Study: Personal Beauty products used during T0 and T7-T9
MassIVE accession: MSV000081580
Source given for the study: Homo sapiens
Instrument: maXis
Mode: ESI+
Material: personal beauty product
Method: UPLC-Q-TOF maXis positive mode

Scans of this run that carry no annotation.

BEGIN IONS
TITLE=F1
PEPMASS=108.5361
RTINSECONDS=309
80.031 61
96.006 100
98.011 79
100.069 16
END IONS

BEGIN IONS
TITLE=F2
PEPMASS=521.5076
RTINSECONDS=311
80.054 58
89.059 57
117.100 45
124.083 47
133.083 90
155.099 56
187.075 46
188.098 56
210.117 48
235.810 56
249.996 46
279.967 56
330.155 68
342.926 46
349.224 50
387.062 50
409.118 50
457.182 55
498.154 50
498.489 100
499.335 50
516.978 46
END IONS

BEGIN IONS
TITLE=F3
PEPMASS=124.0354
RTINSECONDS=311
100.029 37
112.034 91
114.861 100
124.036 56
END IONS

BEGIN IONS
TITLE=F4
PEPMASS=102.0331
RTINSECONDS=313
79.016 60
80.031 9
87.971 34
88.021 87
96.926 11
97.028 100
100.035 31
END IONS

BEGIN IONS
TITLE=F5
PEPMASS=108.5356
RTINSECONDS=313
97.514 100
98.510 54
END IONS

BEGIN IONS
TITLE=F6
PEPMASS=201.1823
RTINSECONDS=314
101.055 84
125.091 71
141.955 93
143.993 66
158.958 100
159.975 69
172.050 85
180.136 61
201.185 72
END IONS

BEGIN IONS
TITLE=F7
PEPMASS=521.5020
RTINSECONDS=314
80.052 46
89.058 84
90.060 49
102.067 81
111.069 56
124.083 55
133.083 100
135.105 59
144.077 48
155.097 45
175.104 50
177.111 71
186.113 59
199.121 60
200.126 55
221.136 64
277.154 54
381.187 53
451.490 65
491.088 54
494.876 51
519.816 60
END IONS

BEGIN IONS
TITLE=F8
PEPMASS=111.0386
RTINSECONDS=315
79.013 61
87.005 100
88.025 44
97.028 74
99.013 87
100.033 63
108.020 63
108.954 34
END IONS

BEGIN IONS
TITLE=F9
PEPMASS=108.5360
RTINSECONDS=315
87.002 100
96.008 68
99.023 21
99.862 39
END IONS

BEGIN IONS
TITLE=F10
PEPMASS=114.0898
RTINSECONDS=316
96.082 17
97.065 19
111.226 24
114.090 100
END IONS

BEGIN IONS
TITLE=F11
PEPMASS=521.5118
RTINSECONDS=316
89.058 100
95.005 26
103.074 28
124.081 34
133.084 91
146.091 23
147.036 42
149.134 27
170.983 19
177.109 28
178.108 43
183.150 21
275.168 22
298.877 22
313.198 27
342.230 29
406.108 21
415.289 25
498.500 32
503.336 27
507.489 30
510.008 27
END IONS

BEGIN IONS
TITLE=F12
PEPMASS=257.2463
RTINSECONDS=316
95.087 60
153.127 60
176.195 100
216.095 59
239.109 42
END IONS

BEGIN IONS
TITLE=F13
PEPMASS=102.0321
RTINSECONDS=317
78.888 22
79.016 72
81.927 6
88.021 100
88.113 10
97.028 30
END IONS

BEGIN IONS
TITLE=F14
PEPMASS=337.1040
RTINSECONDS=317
83.030 37
165.056 37
176.967 34
261.048 40
279.070 23
295.160 32
298.170 48
299.084 35
319.279 23
321.293 22
331.221 8
335.180 21
337.105 100
END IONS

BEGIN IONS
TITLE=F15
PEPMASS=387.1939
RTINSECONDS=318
102.059 21
145.016 25
175.013 57
188.058 19
231.075 25
239.024 25
275.069 31
287.168 14
291.918 29
296.035 18
306.250 22
331.128 59
331.902 35
332.130 22
338.197 15
358.962 27
365.154 32
366.044 23
370.171 20
371.166 24
385.191 19
387.191 100
END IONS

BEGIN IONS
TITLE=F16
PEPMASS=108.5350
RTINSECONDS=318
86.007 19
87.000 22
89.506 21
97.514 27
98.510 100
99.592 11
END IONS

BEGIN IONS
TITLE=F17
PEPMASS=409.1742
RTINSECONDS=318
133.084 28
188.986 24
253.105 28
261.180 28
287.178 22
309.008 28
319.951 33
328.225 26
331.203 22
349.139 26
352.875 45
366.120 24
384.217 19
388.112 19
389.884 7
391.338 24
392.101 9
409.175 100
END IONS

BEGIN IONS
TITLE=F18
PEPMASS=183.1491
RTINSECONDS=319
82.943 27
102.969 59
109.096 33
114.962 36
123.120 57
125.987 42
128.986 51
137.137 33
138.019 48
140.025 63
141.956 46
156.136 40
156.176 35
159.969 100
160.987 44
183.148 44
END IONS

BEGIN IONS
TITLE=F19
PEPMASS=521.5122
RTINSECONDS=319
88.048 42
97.100 54
102.065 57
124.086 50
133.082 55
144.077 62
146.091 50
155.099 70
155.127 76
164.110 62
177.105 100
190.119 64
203.172 54
217.946 43
239.153 44
303.179 46
313.237 49
320.908 48
343.103 46
429.306 57
498.495 51
518.860 47
END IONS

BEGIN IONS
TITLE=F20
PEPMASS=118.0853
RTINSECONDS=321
107.517 26
118.085 100
END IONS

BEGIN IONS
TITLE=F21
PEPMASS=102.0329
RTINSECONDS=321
79.015 100
88.022 66
94.112 8
97.025 28
98.023 22
END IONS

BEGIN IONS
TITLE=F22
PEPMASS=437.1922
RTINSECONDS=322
111.113 8
129.051 7
133.080 6
172.896 5
194.777 8
195.118 9
249.164 7
258.086 4
301.133 6
303.113 8
309.221 6
328.023 5
362.307 5
375.187 8
377.080 8
399.787 6
400.670 4
401.135 3
404.359 3
405.740 4
415.208 5
437.194 100
END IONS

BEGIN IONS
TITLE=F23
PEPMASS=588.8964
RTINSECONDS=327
89.059 63
124.075 86
133.085 71
146.096 77
177.110 70
178.114 58
200.107 76
210.111 73
217.102 73
219.183 60
232.134 64
246.108 77
265.255 77
296.227 73
309.288 64
327.214 62
337.262 64
503.565 74
568.891 80
569.399 66
570.070 61
571.880 100
END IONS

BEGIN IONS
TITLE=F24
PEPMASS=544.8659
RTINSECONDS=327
89.063 36
111.071 47
123.079 35
127.110 31
133.087 31
139.107 35
156.151 39
165.130 32
177.111 40
193.154 31
210.119 40
219.122 30
265.247 47
331.211 36
364.946 30
414.759 44
415.266 39
507.480 43
524.892 40
527.335 100
527.845 37
532.347 32
END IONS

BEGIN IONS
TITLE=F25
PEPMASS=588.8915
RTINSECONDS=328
89.063 52
93.066 46
95.083 48
102.067 60
124.081 98
144.077 55
151.151 67
167.083 47
177.111 100
232.131 47
253.134 52
292.203 47
320.734 54
351.204 52
406.818 62
439.262 65
560.887 55
568.887 50
569.404 85
571.368 88
571.875 51
582.411 50
END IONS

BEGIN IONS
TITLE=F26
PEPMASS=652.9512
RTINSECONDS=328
93.068 63
133.084 58
153.125 49
166.098 50
177.112 100
200.937 47
265.251 35
276.192 44
283.173 51
296.186 60
386.175 41
408.841 59
424.116 35
437.331 42
472.285 62
541.097 44
553.220 59
611.162 36
634.946 52
635.427 41
638.437 44
650.215 42
END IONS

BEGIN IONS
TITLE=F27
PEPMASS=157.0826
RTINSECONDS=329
140.079 23
145.057 17
157.083 100
END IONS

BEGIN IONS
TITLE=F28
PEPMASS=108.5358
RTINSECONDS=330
87.004 84
97.952 67
98.013 100
99.037 24
99.103 51
END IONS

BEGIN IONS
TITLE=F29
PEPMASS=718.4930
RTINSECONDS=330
80.056 59
89.060 100
90.072 51
117.099 33
124.080 57
125.080 60
127.114 51
133.091 52
177.107 58
199.135 41
232.101 32
243.148 53
283.180 38
339.017 36
349.291 44
416.015 35
441.293 55
459.971 50
556.086 36
588.995 41
601.065 31
680.940 35
END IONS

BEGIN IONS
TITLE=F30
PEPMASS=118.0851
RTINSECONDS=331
90.612 6
98.512 18
100.023 18
107.514 21
118.086 100
END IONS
